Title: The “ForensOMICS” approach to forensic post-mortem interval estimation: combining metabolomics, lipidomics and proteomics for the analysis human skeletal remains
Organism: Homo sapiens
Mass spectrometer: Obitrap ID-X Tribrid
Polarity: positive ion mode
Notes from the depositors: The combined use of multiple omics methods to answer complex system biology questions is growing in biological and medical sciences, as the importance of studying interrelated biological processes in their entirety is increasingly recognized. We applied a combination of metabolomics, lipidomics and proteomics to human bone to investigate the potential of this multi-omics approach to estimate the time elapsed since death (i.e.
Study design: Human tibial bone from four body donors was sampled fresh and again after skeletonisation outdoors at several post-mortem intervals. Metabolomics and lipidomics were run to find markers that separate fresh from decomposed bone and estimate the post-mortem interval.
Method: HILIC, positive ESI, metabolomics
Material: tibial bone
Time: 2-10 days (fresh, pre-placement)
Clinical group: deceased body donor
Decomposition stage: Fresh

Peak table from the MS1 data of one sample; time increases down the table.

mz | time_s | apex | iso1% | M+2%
228.1811 | 618 | 2.3e5 | 12 | -
343.2081 | 618 | 6.5e4 | - | -
441.2447 | 618 | 5.7e4 | - | -
241.2015 | 619 | 1.3e5 | 14 | -
286.1388 | 619 | 6.9e4 | - | -
322.1475 | 620 | 2.8e5 | 12 | -
281.1211 | 620 | 1.4e5 | - | -
300.1656 | 620 | 1.1e5 | - | -
164.0289 | 620 | 1.0e5 | - | -
506.2318 | 621 | 5.7e4 | 23 | -
125.9858 | 624 | 1.9e5 | - | -
393.1852 | 624 | 6.6e4 | 18 | -
546.2631 | 624 | 6.3e4 | 31 | -
423.1957 | 625 | 6.2e4 | - | -
414.2453 | 625 | 5.9e4 | - | -
285.1548 | 626 | 1.8e5 | 18 | -
307.1367 | 626 | 1.4e5 | 14 | -
173.4605 | 626 | 6.1e4 | - | -
287.2181 | 626 | 1.2e5 | - | -
225.0951 | 628 | 6.7e4 | - | -
704.5088 | 628 | 6.0e4 | - | -
156.1490 | 629 | 3.6e5 | 10 | -
130.1585 | 629 | 3.6e5 | - | -
125.9857 | 629 | 2.1e5 | - | -
791.5578 | 629 | 1.1e5 | - | -
139.1224 | 629 | 6.2e4 | - | -
246.1552 | 631 | 1.6e5 | 16 | -
356.1921 | 632 | 1.4e5 | 18 | -
317.1921 | 632 | 1.2e5 | 15 | -
378.1744 | 632 | 7.8e4 | - | -
173.4617 | 632 | 7.4e4 | - | -
493.6491 | 632 | 6.4e4 | - | -
259.1392 | 633 | 6.5e4 | - | -
281.1211 | 633 | 5.6e4 | - | -
283.1868 | 638 | 1.1e5 | 14 | -
130.1585 | 639 | 2.7e5 | - | -
258.1092 | 639 | 2.3e5 | 13 | -
281.1210 | 641 | 5.6e4 | - | -
285.2024 | 644 | 3.0e5 | 14 | -
198.1230 | 644 | 1.5e5 | 15 | -
166.0526 | 644 | 8.6e4 | - | -
342.1764 | 644 | 5.8e4 | - | -
112.0864 | 647 | 5.7e4 | - | -
150.0132 | 649 | 6.4e4 | - | -
188.1750 | 650 | 2.7e5 | 7 | -
356.2397 | 650 | 6.8e4 | - | -
202.1655 | 653 | 2.0e5 | 8 | -
494.8101 | 656 | 1.1e5 | - | -
471.7941 | 656 | 8.9e4 | - | -
130.1585 | 657 | 2.9e5 | - | -
288.9209 | 657 | 2.3e5 | - | -
131.1286 | 658 | 8.7e4 | - | -
130.1586 | 662 | 3.3e5 | - | -
186.1343 | 662 | 7.3e4 | - | -
416.2846 | 662 | 6.7e4 | - | -
220.1497 | 665 | 6.7e4 | 65 | -
471.7945 | 666 | 8.9e4 | - | -
173.4593 | 666 | 5.7e4 | - | -
433.0918 | 667 | 2.4e5 | - | -
273.2025 | 667 | 5.9e4 | - | -
729.2010 | 667 | 5.9e4 | - | -
381.0789 | 667 | 5.8e4 | - | -
494.8104 | 668 | 1.2e5 | - | -
342.2240 | 669 | 8.8e4 | 18 | -
127.0385 | 670 | 5.8e4 | - | -
367.1098 | 670 | 5.6e4 | - | -
707.2192 | 670 | 3.0e5 | 28 | 10
163.0595 | 670 | 2.1e5 | 8 | -
145.0490 | 670 | 1.2e5 | - | -
360.1493 | 670 | 1.1e5 | - | -
396.0341 | 670 | 6.9e4 | - | -
464.0211 | 671 | 8.3e4 | 22 | -
388.1809 | 672 | 1.6e5 | - | -
427.0748 | 672 | 1.3e5 | 17 | -
449.0569 | 672 | 6.8e4 | - | -
259.1868 | 672 | 2.1e5 | 11 | -
517.0437 | 673 | 5.6e4 | - | -
330.2237 | 675 | 6.9e4 | - | -
494.8104 | 677 | 2.4e5 | - | -
303.8827 | 677 | 1.6e5 | - | -
471.7944 | 677 | 1.5e5 | - | -
470.8105 | 677 | 6.4e4 | - | -
453.7843 | 677 | 6.0e4 | - | -
130.1586 | 686 | 2.9e5 | - | -
184.9849 | 696 | 1.2e5 | - | -
139.9874 | 696 | 6.7e4 | - | -
494.8105 | 696 | 6.0e4 | - | -
130.1586 | 699 | 3.5e5 | - | -
416.2846 | 700 | 7.0e4 | - | -
813.5705 | 700 | 6.5e4 | - | -
522.9997 | 700 | 6.4e4 | - | -
130.1588 | 702 | 2.6e5 | - | -
548.7259 | 704 | 5.6e4 | 50 | -
125.9858 | 705 | 3.4e5 | - | -
288.9209 | 705 | 1.9e5 | 6 | -
356.9085 | 705 | 5.7e4 | - | -
202.2270 | 707 | 9.6e4 | - | -
130.1585 | 709 | 3.1e5 | - | -
173.4606 | 713 | 5.9e4 | - | -
118.0858 | 714 | 3.4e5 | - | -
